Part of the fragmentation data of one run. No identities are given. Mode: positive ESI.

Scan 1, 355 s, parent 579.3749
370.096[0.03],
407.292[0.05],
407.340[0.08],
424.392[0.05],
425.372[1.00],
426.302[0.03],
426.375[0.29],
427.373[0.06],
487.320[0.25],
488.299[0.04],
488.331[0.05],
505.332[0.22],
506.342[0.07],
579.379[0.43]

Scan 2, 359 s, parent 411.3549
123.118[0.04],
169.096[0.04],
189.082[0.04],
211.228[0.04],
264.215[0.05],
264.261[0.08],
266.280[0.10],
293.269[0.05],
338.300[0.04],
341.197[0.05],
352.314[0.06],
381.357[0.05],
409.351[0.08],
411.356[1.00]

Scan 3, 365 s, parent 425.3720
186.142[0.03],
294.279[0.04],
335.188[0.10],
337.182[0.03],
352.993[0.03],
353.199[0.06],
385.137[0.03],
395.346[0.05],
410.345[0.05],
423.288[0.04],
423.355[0.06],
423.392[0.05],
425.371[1.00]

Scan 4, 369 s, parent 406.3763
135.111[0.08],
149.134[0.07],
261.257[0.17],
262.260[0.07],
290.282[0.74],
291.289[0.18],
292.301[1.00],
293.288[0.27],
306.306[0.08],
322.303[0.19],
333.323[0.72],
334.330[0.24],
363.329[0.19],
406.375[0.13]

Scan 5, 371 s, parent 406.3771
135.121[0.09],
149.136[0.10],
261.260[0.08],
290.281[0.67],
291.289[0.16],
292.297[1.00],
293.279[0.27],
304.304[0.09],
322.306[0.23],
333.325[0.50],
334.314[0.13],
336.325[0.17],
363.335[0.14],
406.374[0.16]

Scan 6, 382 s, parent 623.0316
289.940[0.10],
331.950[0.14],
351.962[0.13],
393.970[0.24],
413.974[0.20],
415.971[0.16],
455.984[0.24],
457.988[0.09],
475.991[0.25],
477.986[0.47],
540.005[0.98],
541.010[0.13],
558.016[0.41],
623.031[1.00]

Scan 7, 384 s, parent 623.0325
331.954[0.11],
351.958[0.12],
352.945[0.06],
393.972[0.25],
413.974[0.15],
415.973[0.16],
455.990[0.17],
457.968[0.06],
475.994[0.25],
477.989[0.35],
540.006[0.96],
541.014[0.11],
558.009[0.29],
623.032[1.00]

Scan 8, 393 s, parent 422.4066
95.093[0.07],
249.258[0.11],
267.267[0.07],
280.300[0.16],
304.296[0.12],
308.294[0.11],
309.299[0.07],
321.325[0.19],
347.338[0.07],
350.342[1.00],
351.341[0.22],
352.347[0.08],
379.363[0.10],
420.275[0.07]

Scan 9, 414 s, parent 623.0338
331.954[0.11],
351.965[0.11],
373.961[0.09],
393.970[0.29],
395.962[0.08],
413.981[0.13],
415.964[0.11],
455.986[0.19],
475.991[0.18],
477.986[0.51],
540.006[1.00],
541.010[0.12],
558.015[0.35],
623.034[0.84]

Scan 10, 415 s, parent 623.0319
289.946[0.15],
331.954[0.15],
351.958[0.15],
393.970[0.29],
413.979[0.23],
415.974[0.28],
455.985[0.24],
457.984[0.10],
475.992[0.28],
477.986[0.46],
540.008[1.00],
541.016[0.12],
558.019[0.30],
623.033[0.99]

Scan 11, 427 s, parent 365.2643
269.061[0.03],
365.259[1.00]

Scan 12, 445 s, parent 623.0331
289.940[0.07],
331.952[0.12],
351.961[0.11],
393.968[0.19],
395.961[0.07],
413.972[0.17],
415.970[0.20],
455.988[0.21],
475.999[0.20],
477.986[0.51],
540.005[1.00],
541.010[0.12],
558.020[0.46],
623.031[0.94]

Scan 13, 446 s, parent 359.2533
96.999[0.03],
109.104[0.03],
111.123[0.05],
301.217[0.04],
317.206[0.17],
318.201[0.06],
359.251[1.00]

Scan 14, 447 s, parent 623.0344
289.944[0.08],
331.952[0.13],
351.952[0.08],
393.965[0.24],
413.977[0.24],
415.970[0.13],
455.990[0.16],
475.993[0.26],
477.922[0.08],
477.988[0.40],
540.005[0.94],
541.009[0.13],
558.017[0.39],
623.033[1.00]

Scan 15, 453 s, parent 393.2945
132.090[0.01],
158.960[0.01],
174.996[0.01],
320.290[0.01],
322.302[0.01],
323.316[0.01],
327.229[0.01],
351.246[0.16],
352.249[0.03],
361.242[0.01],
361.269[0.01],
391.255[0.02],
391.282[0.02],
393.295[1.00]

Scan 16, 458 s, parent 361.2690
95.096[0.04],
125.032[0.03],
131.079[0.04],
149.099[0.05],
158.964[0.04],
184.067[0.03],
317.209[0.04],
318.300[0.04],
319.223[0.38],
320.223[0.06],
341.306[0.04],
359.252[0.13],
359.370[0.04],
361.267[1.00]

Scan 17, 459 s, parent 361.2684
95.080[0.02],
95.093[0.02],
102.065[0.02],
103.083[0.02],
184.079[0.03],
193.148[0.02],
249.255[0.03],
319.186[0.06],
319.219[0.15],
320.234[0.04],
341.297[0.02],
359.157[0.02],
359.359[0.03],
361.266[1.00]

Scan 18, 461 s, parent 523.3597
143.015[0.53],
169.117[0.41],
211.085[0.71],
256.267[0.59],
390.306[0.46],
521.320[0.71],
521.356[1.00]

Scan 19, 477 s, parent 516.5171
111.111[0.07],
129.098[0.05],
174.089[0.05],
211.975[0.05],
240.959[0.05],
252.859[0.05],
312.312[0.05],
513.341[0.06],
514.314[0.05],
514.434[0.06],
516.515[1.00]

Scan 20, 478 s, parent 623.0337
289.938[0.09],
331.954[0.20],
333.950[0.09],
393.971[0.32],
413.980[0.14],
415.969[0.13],
455.991[0.21],
475.986[0.25],
477.989[0.48],
540.005[1.00],
541.006[0.15],
558.013[0.35],
559.014[0.08],
623.031[0.99]

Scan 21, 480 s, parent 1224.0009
423.320[1.00],
424.228[0.02],
424.326[0.33],
425.324[0.03],
441.333[0.33],
442.335[0.10],
443.337[0.02],
464.294[0.01],
464.345[0.07],
465.356[0.02],
823.584[0.01],
823.658[0.04],
824.679[0.02]

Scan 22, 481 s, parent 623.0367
287.944[0.08],
289.947[0.11],
331.954[0.15],
351.956[0.10],
393.971[0.23],
413.977[0.15],
415.966[0.14],
455.986[0.27],
475.994[0.26],
477.987[0.41],
540.002[0.96],
541.009[0.11],
558.018[0.36],
623.033[1.00]

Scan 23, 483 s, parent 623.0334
331.948[0.11],
351.961[0.11],
353.951[0.10],
393.967[0.26],
413.973[0.14],
415.972[0.14],
455.987[0.16],
475.963[0.10],
475.996[0.15],
477.990[0.41],
540.002[1.00],
541.014[0.10],
558.018[0.31],
623.037[0.91]

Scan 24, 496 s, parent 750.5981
184.075[0.23],
200.952[0.04],
216.926[0.06],
226.951[0.03],
301.089[0.04],
301.138[0.09],
302.143[0.04],
320.855[0.04],
360.333[0.03],
413.265[1.00],
414.269[0.31],
415.260[0.05],
691.508[0.03],
747.554[0.04]

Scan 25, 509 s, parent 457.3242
176.024[0.05],
184.894[0.20],
185.883[0.05],
233.077[0.08],
457.324[1.00]

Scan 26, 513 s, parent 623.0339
331.952[0.11],
351.964[0.10],
353.947[0.08],
393.961[0.13],
413.971[0.15],
415.968[0.16],
455.986[0.15],
475.991[0.20],
477.990[0.29],
478.983[0.07],
540.003[1.00],
541.015[0.09],
558.015[0.19],
623.027[0.60]

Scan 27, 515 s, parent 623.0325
291.940[0.12],
329.960[0.10],
331.950[0.11],
351.961[0.11],
393.975[0.31],
413.983[0.11],
415.969[0.14],
455.983[0.17],
475.994[0.23],
477.983[0.35],
540.005[1.00],
541.008[0.09],
558.015[0.31],
623.033[0.78]

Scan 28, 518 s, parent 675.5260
125.007[0.07],
175.037[0.07],
184.077[1.00],
185.080[0.07],
191.168[0.06],
200.950[0.59],
201.971[0.06],
264.289[0.07],
336.932[0.12],
391.243[0.07],
393.253[0.06],
404.926[0.09],
605.443[0.07],
673.487[0.19]

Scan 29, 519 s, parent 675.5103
134.023[0.07],
184.075[1.00],
189.115[0.06],
200.953[0.56],
225.107[0.07],
226.944[0.06],
256.155[0.06],
310.921[0.07],
336.908[0.14],
391.234[0.07],
672.635[0.07],
673.431[0.16],
673.507[0.30],
675.516[0.19]

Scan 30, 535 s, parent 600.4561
118.970[0.03],
158.968[0.06],
200.950[0.07],
226.950[0.10],
311.277[0.03],
319.149[0.03],
532.352[0.04],
532.417[0.21],
532.468[1.00],
533.475[0.28],
534.469[0.03],
573.449[0.03],
598.478[0.03],
598.613[0.02]

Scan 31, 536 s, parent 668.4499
135.006[0.09],
147.118[0.07],
158.965[0.19],
200.952[0.35],
216.919[0.10],
226.917[0.09],
226.951[0.28],
294.931[0.06],
532.322[0.08],
532.465[1.00],
533.413[0.06],
533.474[0.45],
665.480[0.11],
666.523[0.06]

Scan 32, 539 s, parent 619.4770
289.937[0.14],
291.929[0.24],
393.969[0.33],
413.971[0.21],
415.934[0.15],
415.970[0.20],
455.996[0.20],
475.996[0.17],
477.985[0.46],
485.348[0.16],
539.926[0.13],
540.002[1.00],
558.015[0.38],
617.492[0.22]

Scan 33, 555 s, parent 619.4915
107.092[0.18],
204.972[0.16],
289.944[0.17],
291.942[0.23],
393.963[0.40],
413.977[0.27],
475.992[0.40],
477.990[0.49],
540.008[1.00],
557.980[0.16],
558.025[0.44],
617.466[0.58],
617.505[0.70],
619.500[0.60]

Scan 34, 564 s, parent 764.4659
158.966[1.00],
184.075[0.05],
216.922[0.09],
218.920[0.10],
226.951[0.63],
228.979[0.04],
354.874[0.04],
560.499[0.62],
561.427[0.04],
561.498[0.20],
562.483[0.06],
592.463[0.04],
761.622[0.08],
762.560[0.07]

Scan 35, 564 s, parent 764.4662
158.966[1.00],
200.941[0.06],
218.920[0.10],
226.953[0.78],
292.283[0.07],
294.933[0.05],
295.147[0.04],
560.400[0.04],
560.497[0.47],
561.475[0.14],
561.513[0.23],
562.470[0.06],
761.538[0.05],
761.622[0.05]

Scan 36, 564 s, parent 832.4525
158.937[0.05],
158.966[0.67],
159.973[0.03],
184.075[0.03],
184.899[0.04],
216.925[0.10],
226.950[1.00],
294.944[0.05],
362.929[0.03],
560.425[0.04],
560.497[0.30],
561.496[0.10],
829.579[0.03],
830.642[0.04]

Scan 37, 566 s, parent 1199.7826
216.909[0.04],
219.181[0.03],
226.953[0.14],
270.978[0.03],
336.941[0.03],
362.916[0.03],
1197.759[0.05],
1199.780[1.00]

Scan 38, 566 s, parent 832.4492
158.029[0.05],
158.966[0.45],
184.081[0.06],
184.889[0.05],
216.924[0.06],
226.953[1.00],
227.958[0.09],
270.977[0.05],
284.909[0.05],
294.935[0.13],
417.307[0.04],
560.503[0.15],
561.506[0.08],
829.709[0.05]

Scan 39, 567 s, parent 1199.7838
158.965[0.04],
200.954[0.06],
216.927[0.06],
226.951[0.12],
294.931[0.05],
352.894[0.05],
362.914[0.13],
420.885[0.05],
430.901[0.09],
488.881[0.05],
560.498[0.08],
658.772[0.05],
1197.766[0.08],
1199.776[1.00]

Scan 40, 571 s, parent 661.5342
226.947[0.10],
237.151[0.15],
264.266[0.10],
277.184[0.09],
317.203[0.12],
318.212[0.13],
321.240[0.12],
377.268[0.49],
403.280[0.10],
658.511[0.13],
658.554[0.09],
659.418[0.15],
659.516[1.00],
661.530[1.00]

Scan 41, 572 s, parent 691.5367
158.967[0.16],
200.953[0.30],
216.924[0.48],
218.920[0.13],
226.953[0.62],
294.311[0.11],
335.335[0.18],
351.247[0.21],
352.886[0.10],
407.275[0.10],
649.637[0.11],
689.493[0.17],
689.519[0.21],
691.546[1.00]

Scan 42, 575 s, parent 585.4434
158.963[0.10],
200.956[0.05],
226.935[0.04],
226.961[0.05],
244.978[0.06],
252.868[0.04],
299.046[0.04],
313.992[0.04],
331.216[0.08],
332.256[0.06],
333.167[0.08],
529.383[0.11],
583.486[0.11],
585.445[1.00]

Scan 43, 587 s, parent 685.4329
615.492[0.01],
685.433[1.00]

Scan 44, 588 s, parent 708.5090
200.949[0.23],
226.952[0.21],
439.177[0.12],
439.203[0.13],
440.204[0.12],
495.144[0.12],
495.265[1.00],
496.267[0.41],
551.331[0.95],
552.322[0.26],
607.387[0.73],
608.396[0.45],
663.462[0.34],
664.463[0.25]

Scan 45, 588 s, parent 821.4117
158.965[0.10],
216.918[0.04],
226.953[0.10],
615.497[0.05],
685.198[0.02],
685.433[1.00],
686.233[0.02],
686.263[0.03],
686.436[0.49],
687.405[0.06],
688.459[0.03],
726.459[0.02],
753.507[0.02],
818.712[0.03]

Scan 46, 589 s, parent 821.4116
158.188[0.05],
158.968[0.13],
216.887[0.05],
216.922[0.22],
226.951[0.14],
589.510[0.06],
615.484[0.07],
616.504[0.05],
685.348[0.13],
685.434[1.00],
686.352[0.06],
686.428[0.53],
687.440[0.15],
818.588[0.05]

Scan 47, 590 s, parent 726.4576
589.477[0.02],
685.433[1.00],
686.437[0.46],
687.439[0.11],
688.449[0.02],
726.453[0.02]

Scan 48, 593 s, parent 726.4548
158.964[0.02],
216.919[0.02],
226.955[0.02],
588.532[0.08],
589.489[0.04],
589.530[0.05],
685.262[0.05],
685.434[1.00],
686.307[0.03],
686.437[0.47],
687.440[0.10],
688.461[0.02],
703.433[0.02],
724.764[0.02]

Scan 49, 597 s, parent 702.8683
158.964[0.27],
216.937[0.04],
226.952[1.00],
227.956[0.04],
228.962[0.06],
237.149[0.03],
292.970[0.04],
294.931[0.05],
362.929[0.10],
430.912[0.03],
577.478[0.05],
699.532[0.07],
699.600[0.07],
700.576[0.10]

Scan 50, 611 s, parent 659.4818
226.930[0.03],
226.954[0.04],
251.012[0.03],
301.213[0.06],
327.208[0.03],
588.497[0.03],
591.306[0.02],
591.492[1.00],
592.421[0.06],
592.499[0.40],
593.505[0.11],
656.523[0.02],
657.504[0.09],
657.554[0.05]

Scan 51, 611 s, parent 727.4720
158.960[0.11],
216.916[0.04],
226.948[0.07],
591.494[1.00],
592.414[0.07],
592.501[0.41],
593.501[0.06],
658.548[0.03],
661.548[0.03],
685.438[0.47],
686.375[0.07],
686.444[0.12],
687.433[0.05],
725.587[0.09]

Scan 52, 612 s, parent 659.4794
182.979[0.02],
209.071[0.02],
216.910[0.03],
301.200[0.04],
329.204[0.02],
375.218[0.02],
454.197[0.02],
559.468[0.02],
591.489[1.00],
592.401[0.05],
592.487[0.39],
593.501[0.11],
657.554[0.06],
657.602[0.03]

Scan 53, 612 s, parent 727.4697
158.964[0.11],
591.492[1.00],
592.498[0.48],
593.472[0.05],
593.500[0.06],
661.536[0.04],
685.423[0.30],
686.372[0.06],
686.445[0.20],
687.430[0.08],
724.760[0.08],
725.501[0.04],
725.583[0.10],
725.786[0.06]

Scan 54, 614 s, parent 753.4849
147.113[0.02],
158.963[0.07],
381.177[0.02],
616.497[0.02],
617.346[0.02],
617.506[1.00],
618.326[0.02],
618.365[0.02],
618.514[0.50],
619.442[0.02],
619.518[0.11],
620.515[0.02],
685.444[0.02],
751.553[0.03]

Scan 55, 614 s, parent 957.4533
158.964[0.30],
176.980[0.02],
201.995[0.02],
218.917[0.02],
226.950[1.00],
228.953[0.02],
291.134[0.02],
294.935[0.13],
296.953[0.02],
362.914[0.02],
450.020[0.02],
617.477[0.03],
618.439[0.02],
955.691[0.02]

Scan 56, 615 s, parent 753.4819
158.961[0.07],
226.948[0.06],
327.237[0.03],
373.226[0.02],
617.307[0.02],
617.417[0.13],
617.511[1.00],
618.448[0.11],
618.517[0.43],
619.507[0.08],
684.598[0.02],
686.990[0.02],
749.507[0.02],
751.585[0.05]

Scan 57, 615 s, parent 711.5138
146.978[0.02],
149.090[0.02],
200.954[0.03],
226.955[0.03],
327.219[0.04],
643.341[0.03],
643.523[1.00],
644.449[0.08],
644.521[0.39],
645.407[0.03],
645.482[0.06],
645.531[0.13],
646.530[0.03],
708.599[0.02]

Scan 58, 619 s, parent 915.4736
158.967[0.51],
159.967[0.04],
216.922[0.05],
226.953[1.00],
294.934[0.13],
349.117[0.04],
352.886[0.04],
380.820[0.05],
912.712[0.06],
912.762[0.09],
913.771[0.06]

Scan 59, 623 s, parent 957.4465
132.965[0.04],
158.967[0.26],
207.135[0.03],
216.932[0.03],
226.896[0.04],
226.951[1.00],
227.943[0.03],
252.966[0.03],
253.116[0.03],
294.934[0.16],
401.314[0.03],
416.970[0.04],
955.731[0.04],
955.800[0.03]

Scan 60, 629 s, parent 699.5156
107.969[0.04],
135.002[0.04],
158.970[0.25],
216.906[0.04],
226.908[0.06],
226.953[1.00],
294.933[0.11],
361.259[0.03],
362.928[0.10],
405.298[0.04],
631.529[0.37],
632.528[0.07],
633.538[0.05],
696.543[0.05]

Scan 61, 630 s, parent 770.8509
158.966[0.15],
226.951[1.00],
227.952[0.05],
294.923[0.05],
294.942[0.05],
362.924[0.16],
430.905[0.09],
513.326[0.02],
517.368[0.03],
518.337[0.03],
631.516[0.04],
632.533[0.08],
633.541[0.02],
643.515[0.05]

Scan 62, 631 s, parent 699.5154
158.944[0.10],
158.966[0.24],
226.949[1.00],
227.950[0.05],
294.939[0.12],
362.927[0.08],
430.916[0.05],
631.516[0.26],
632.527[0.08],
633.535[0.07],
696.531[0.06],
696.592[0.07],
697.594[0.05],
699.524[0.11]

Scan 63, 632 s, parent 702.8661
120.989[0.03],
158.965[0.24],
159.979[0.02],
161.022[0.02],
226.892[0.03],
226.951[1.00],
227.921[0.04],
227.958[0.03],
294.937[0.08],
362.931[0.07],
430.911[0.03],
631.524[0.03],
632.521[0.10],
700.610[0.02]

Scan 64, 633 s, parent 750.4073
158.967[0.05],
226.948[0.08],
616.566[0.08],
617.442[0.04],
617.513[0.07],
709.381[1.00],
710.254[0.04],
710.384[0.37],
711.200[0.05],
711.305[0.09],
711.376[0.60],
712.291[0.04],
712.380[0.18],
748.610[0.04]

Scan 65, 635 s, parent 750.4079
158.965[0.04],
226.952[0.14],
616.579[0.05],
617.502[0.05],
617.567[0.05],
693.357[0.05],
709.235[0.04],
709.382[1.00],
710.383[0.51],
711.287[0.05],
711.379[0.64],
712.384[0.15],
713.391[0.06],
750.411[0.06]

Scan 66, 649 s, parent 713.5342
226.929[0.04],
226.952[0.08],
329.230[0.05],
643.521[0.04],
645.403[0.05],
645.543[1.00],
646.396[0.04],
646.482[0.07],
646.541[0.42],
647.022[0.04],
647.461[0.06],
647.547[0.17],
710.596[0.06],
711.489[0.05]

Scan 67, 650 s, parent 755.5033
158.965[0.06],
226.952[0.10],
301.205[0.09],
550.995[0.06],
617.540[0.10],
619.531[1.00],
620.444[0.06],
620.522[0.35],
621.524[0.09],
686.561[0.09],
686.608[0.15],
687.605[0.12],
711.372[0.09],
753.594[0.07]

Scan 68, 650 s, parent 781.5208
140.073[0.03],
158.961[0.05],
190.974[0.03],
216.932[0.03],
226.959[0.04],
294.921[0.03],
643.517[0.07],
645.324[0.03],
645.399[0.05],
645.546[1.00],
646.438[0.06],
646.545[0.39],
647.504[0.10],
714.963[0.03]

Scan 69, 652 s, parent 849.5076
157.018[0.07],
158.965[1.00],
184.983[0.10],
226.852[0.07],
226.949[0.85],
294.926[0.07],
336.897[0.08],
645.419[0.08],
645.500[0.17],
645.546[0.28],
646.542[0.20],
647.468[0.09],
845.647[0.08],
846.665[0.09]

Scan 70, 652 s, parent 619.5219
146.997[0.29],
213.009[0.30],
253.142[0.45],
351.941[0.38],
373.972[0.31],
455.972[0.45],
475.958[0.36],
477.984[0.54],
539.996[1.00],
540.958[0.30],
558.007[0.60],
617.346[0.32],
617.526[0.34],
619.515[0.86]

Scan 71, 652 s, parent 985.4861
158.967[0.25],
159.965[0.02],
226.887[0.04],
226.952[1.00],
227.960[0.05],
228.955[0.03],
294.937[0.20],
362.926[0.02],
430.907[0.03],
850.654[0.02],
850.696[0.02],
851.676[0.02]

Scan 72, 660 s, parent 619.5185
158.971[0.30],
184.889[0.23],
245.939[0.25],
280.987[0.33],
329.958[0.30],
335.330[0.29],
351.960[0.26],
393.969[0.39],
455.969[0.24],
475.993[0.38],
477.980[0.49],
540.012[1.00],
558.000[0.38],
619.522[0.82]

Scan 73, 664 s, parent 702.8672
158.893[0.02],
158.967[0.11],
226.952[1.00],
227.960[0.11],
270.971[0.02],
294.915[0.05],
294.941[0.06],
298.030[0.04],
335.186[0.03],
362.917[0.08],
430.916[0.03],
631.588[0.04],
633.537[0.15],
700.647[0.05]

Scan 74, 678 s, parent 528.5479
158.953[0.05],
158.972[0.05],
188.008[0.06],
190.958[0.04],
528.547[1.00]

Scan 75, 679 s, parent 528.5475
158.965[0.13],
187.879[0.03],
188.026[0.03],
226.958[0.03],
528.547[1.00]

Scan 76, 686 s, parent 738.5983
158.967[0.12],
226.955[0.30],
367.231[0.09],
369.346[0.06],
370.356[0.05],
670.473[0.09],
670.606[1.00],
671.437[0.06],
671.522[0.08],
671.612[0.57],
672.596[0.16],
674.603[0.07],
735.587[0.06],
736.537[0.06]

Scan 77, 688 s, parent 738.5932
158.962[0.06],
226.948[0.22],
294.943[0.06],
367.257[0.10],
369.370[0.04],
670.407[0.04],
670.610[1.00],
671.610[0.63],
672.516[0.06],
672.596[0.09],
674.625[0.05],
735.668[0.04],
736.631[0.05],
736.716[0.04]

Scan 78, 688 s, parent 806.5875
184.078[0.04],
226.952[0.46],
362.927[0.04],
437.180[0.04],
670.410[0.04],
670.458[0.07],
670.609[1.00],
671.615[0.48],
672.575[0.04],
672.629[0.12],
673.559[0.07],
674.601[0.07],
802.622[0.06],
803.610[0.04]

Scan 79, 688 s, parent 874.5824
158.965[0.78],
159.959[0.04],
177.053[0.04],
226.949[1.00],
227.956[0.08],
243.945[0.05],
294.930[0.05],
362.922[0.04],
532.869[0.06],
670.596[0.26],
671.568[0.04],
671.616[0.08],
672.265[0.04],
672.608[0.04]

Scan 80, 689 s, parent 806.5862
158.964[0.11],
226.956[0.21],
367.297[0.03],
670.387[0.03],
670.612[1.00],
671.544[0.09],
671.612[0.40],
672.594[0.11],
674.600[0.03],
675.605[0.03],
802.577[0.04],
803.647[0.05],
804.605[0.04],
804.654[0.05]

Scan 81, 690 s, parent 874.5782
158.965[0.77],
226.952[1.00],
228.007[0.05],
294.940[0.05],
362.912[0.08],
363.145[0.06],
464.880[0.05],
531.446[0.04],
532.988[0.04],
670.604[0.27],
671.582[0.07],
671.616[0.06],
871.725[0.05]

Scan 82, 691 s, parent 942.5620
158.966[0.49],
226.952[1.00],
294.936[0.08],
362.912[0.07],
430.898[0.05],
431.919[0.03],
498.906[0.07],
670.576[0.07],
670.617[0.14],
671.609[0.04],
672.595[0.04],
811.545[0.04],
939.728[0.03],
940.685[0.04]

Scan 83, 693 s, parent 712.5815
135.004[0.06],
158.971[0.09],
226.948[0.15],
270.992[0.06],
301.216[0.06],
306.902[0.08],
437.183[0.06],
643.563[0.06],
644.594[1.00],
645.503[0.10],
645.595[0.32],
646.601[0.21],
647.548[0.12],
648.565[0.06]

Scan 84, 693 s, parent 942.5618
158.968[0.22],
226.952[1.00],
270.971[0.03],
294.936[0.10],
334.921[0.03],
362.924[0.09],
430.918[0.06],
670.585[0.11],
670.662[0.04],
671.565[0.05]

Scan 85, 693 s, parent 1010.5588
107.976[0.04],
158.940[0.04],
158.965[0.24],
226.909[0.06],
226.951[1.00],
294.937[0.08],
329.020[0.04],
362.926[0.12],
404.937[0.04],
430.901[0.03],
644.608[0.03],
670.615[0.06],
671.617[0.05],
678.866[0.04]

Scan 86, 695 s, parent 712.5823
135.009[0.05],
158.970[0.07],
200.960[0.07],
226.948[0.12],
270.974[0.07],
410.915[0.05],
644.591[1.00],
645.467[0.11],
645.514[0.10],
645.598[0.58],
646.566[0.14],
646.627[0.11],
647.552[0.38],
710.528[0.06]

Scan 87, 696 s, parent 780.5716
158.966[0.06],
205.069[0.05],
226.950[0.17],
336.926[0.05],
644.367[0.07],
644.412[0.08],
644.463[0.06],
644.594[1.00],
645.509[0.15],
645.591[0.41],
646.568[0.06],
647.438[0.05],
647.552[0.20]

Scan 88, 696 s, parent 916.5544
158.965[0.27],
178.009[0.04],
226.948[1.00],
256.958[0.04],
294.928[0.08],
362.906[0.04],
370.005[0.04],
430.913[0.04],
440.916[0.04],
644.512[0.04],
644.583[0.10],
645.594[0.04],
913.701[0.04],
914.728[0.04]

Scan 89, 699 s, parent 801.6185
158.965[0.20],
226.955[1.00],
256.958[0.09],
294.924[0.07],
294.948[0.07],
324.903[0.07],
362.930[0.13],
410.883[0.08],
460.875[0.08],
519.357[0.07],
670.640[0.10],
798.650[0.07],
799.620[0.07],
801.625[0.33]

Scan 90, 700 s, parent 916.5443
135.004[0.10],
158.967[0.31],
226.951[1.00],
243.939[0.05],
294.952[0.08],
311.934[0.05],
362.931[0.08],
440.956[0.05],
464.968[0.06],
481.241[0.05],
644.520[0.07],
645.589[0.07],
646.601[0.05],
912.760[0.06]

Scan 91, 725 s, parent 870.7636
135.006[0.05],
158.963[0.17],
162.053[0.06],
200.951[0.08],
216.926[0.05],
226.951[1.00],
256.960[0.04],
270.970[0.05],
294.936[0.12],
362.927[0.18],
430.889[0.06],
430.919[0.11],
464.900[0.05],
498.887[0.06]

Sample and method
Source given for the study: animalia
MS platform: maXis
Preparation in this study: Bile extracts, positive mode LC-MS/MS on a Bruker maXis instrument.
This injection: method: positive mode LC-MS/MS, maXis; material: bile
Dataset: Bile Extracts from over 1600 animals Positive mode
